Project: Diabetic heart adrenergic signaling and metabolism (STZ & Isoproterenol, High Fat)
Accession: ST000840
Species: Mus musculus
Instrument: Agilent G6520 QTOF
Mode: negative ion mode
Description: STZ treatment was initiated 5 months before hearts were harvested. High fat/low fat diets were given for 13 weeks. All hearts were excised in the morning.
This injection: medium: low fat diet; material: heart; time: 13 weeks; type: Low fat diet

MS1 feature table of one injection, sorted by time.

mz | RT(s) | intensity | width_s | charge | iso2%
750.498 | 492 | 3.3e3 | 51 | - | -
807.461 | 492 | 1.3e3 | 7 | - | -
381.356 | 492 | 1.2e3 | 47 | - | -
623.524 | 492 | 7.4e2 | 24 | - | -
211.068 | 493 | 2.1e3 | 36 | - | -
147.040 | 493 | 1.9e3 | 12 | - | -
271.086 | 493 | 1.1e3 | 9 | - | -
407.145 | 493 | 1.1e3 | 12 | - | -
248.960 | 493 | 1.1e3 | 34 | - | -
203.084 | 493 | 9.3e2 | 9 | - | -
805.467 | 494 | 1.9e3 | 17 | - | -
832.545 | 494 | 1.6e3 | 61 | - | -
413.282 | 494 | 1.6e3 | 17 | - | -
407.140 | 494 | 1.0e3 | 57 | - | -
277.201 | 494 | 8.2e2 | 15 | - | -
171.093 | 495 | 3.1e3 | 18 | 1 | -
237.077 | 495 | 1.5e3 | 23 | - | -
539.118 | 495 | 1.1e3 | 42 | - | -
592.544 | 495 | 9.8e2 | 31 | - | -
359.101 | 495 | 8.5e2 | 58 | - | -
145.077 | 495 | 7.8e2 | 31 | - | -
751.502 | 495 | 7.8e2 | 26 | - | -
275.094 | 495 | 7.5e2 | 8 | - | -
120.030 | 496 | 9.4e2 | 45 | - | -
442.120 | 496 | 9.0e2 | 10 | - | -
264.142 | 496 | 7.5e2 | 9 | - | -
345.212 | 496 | 7.5e2 | 21 | - | -
208.058 | 496 | 7.4e2 | 16 | - | -
797.504 | 496 | 1.7e3 | 62 | - | -
721.473 | 496 | 1.4e3 | 46 | - | -
779.462 | 496 | 1.1e3 | 23 | - | -
479.155 | 497 | 1.0e3 | 35 | - | -
829.492 | 497 | 9.3e2 | 20 | - | -
563.499 | 498 | 1.8e3 | 45 | - | -
622.518 | 498 | 1.7e3 | 42 | 1 | -
253.202 | 498 | 1.1e3 | 8 | - | -
897.555 | 498 | 7.7e2 | 28 | - | -
182.038 | 499 | 2.9e3 | 19 | - | -
183.952 | 499 | 2.7e3 | 21 | - | -
280.222 | 499 | 2.3e3 | 90 | - | -
909.512 | 499 | 1.3e3 | 28 | - | -
806.508 | 500 | 1.0e3 | 7 | - | -
601.474 | 500 | 9.6e2 | 60 | - | -
390.151 | 500 | 8.3e2 | 9 | - | -
129.046 | 500 | 7.8e2 | 8 | - | -
769.475 | 501 | 1.2e3 | 11 | - | -
116.954 | 501 | 9.4e2 | 52 | - | -
237.079 | 502 | 1.6e3 | 23 | - | -
600.211 | 502 | 1.3e3 | 46 | 1 | -
135.027 | 502 | 1.0e3 | 13 | - | -
807.484 | 502 | 9.8e2 | 5 | - | -
840.528 | 502 | 9.0e2 | 9 | - | -
189.103 | 504 | 1.3e3 | 11 | - | -
429.108 | 504 | 1.2e3 | 24 | - | -
145.981 | 504 | 9.2e2 | 25 | - | -
442.116 | 504 | 9.1e2 | 23 | - | -
600.471 | 505 | 2.4e3 | 71 | - | -
328.946 | 505 | 2.0e3 | 19 | - | -
330.947 | 505 | 1.1e3 | 17 | - | -
592.544 | 505 | 9.1e2 | 32 | 1 | -
189.101 | 506 | 1.4e3 | 14 | - | -
391.269 | 506 | 1.1e3 | 29 | 1 | -
711.942 | 506 | 1.1e3 | 14 | - | -
792.524 | 506 | 9.4e2 | 6 | - | -
310.982 | 506 | 8.8e2 | 30 | - | -
635.185 | 506 | 8.8e2 | 9 | - | -
566.970 | 506 | 7.8e2 | 19 | - | -
433.955 | 507 | 1.7e3 | 21 | - | -
231.111 | 507 | 1.4e3 | 12 | - | -
159.091 | 507 | 1.1e3 | 10 | - | -
475.938 | 507 | 1.1e3 | 14 | - | -
202.097 | 507 | 1.0e3 | 15 | - | -
215.117 | 507 | 8.9e2 | 13 | - | -
580.947 | 508 | 1.5e3 | 17 | - | -
243.114 | 508 | 1.1e3 | 11 | - | -
564.975 | 509 | 3.6e3 | 16 | 1 | -
419.970 | 509 | 1.7e3 | 10 | - | -
830.967 | 509 | 7.5e2 | 18 | - | -
931.549 | 510 | 1.0e3 | 41 | 1 | -
331.248 | 510 | 9.3e2 | 4 | - | -
108.005 | 510 | 7.4e2 | 14 | - | -
410.110 | 511 | 9.5e2 | 30 | - | -
284.251 | 511 | 8.5e2 | 12 | - | -
881.533 | 511 | 8.1e2 | 42 | - | -
805.505 | 511 | 7.8e2 | 15 | - | -
628.151 | 512 | 2.6e3 | 50 | - | -
288.960 | 512 | 1.1e3 | 27 | - | -
886.501 | 512 | 8.6e2 | 11 | - | -
580.942 | 513 | 7.7e2 | 10 | - | -
187.122 | 514 | 1.7e3 | 5 | - | -
798.509 | 514 | 8.4e2 | 40 | - | -
537.987 | 514 | 7.4e2 | 36 | - | -
960.568 | 515 | 1.4e3 | 15 | - | -
907.550 | 515 | 9.9e2 | 45 | - | -
401.928 | 515 | 9.2e2 | 22 | - | -
536.985 | 518 | 3.7e3 | 41 | - | -
873.508 | 518 | 1.8e3 | 40 | 1 | -
237.077 | 518 | 1.3e3 | 26 | - | -
1045.985 | 518 | 9.3e2 | 11 | - | -
228.148 | 519 | 2.5e3 | 11 | - | -
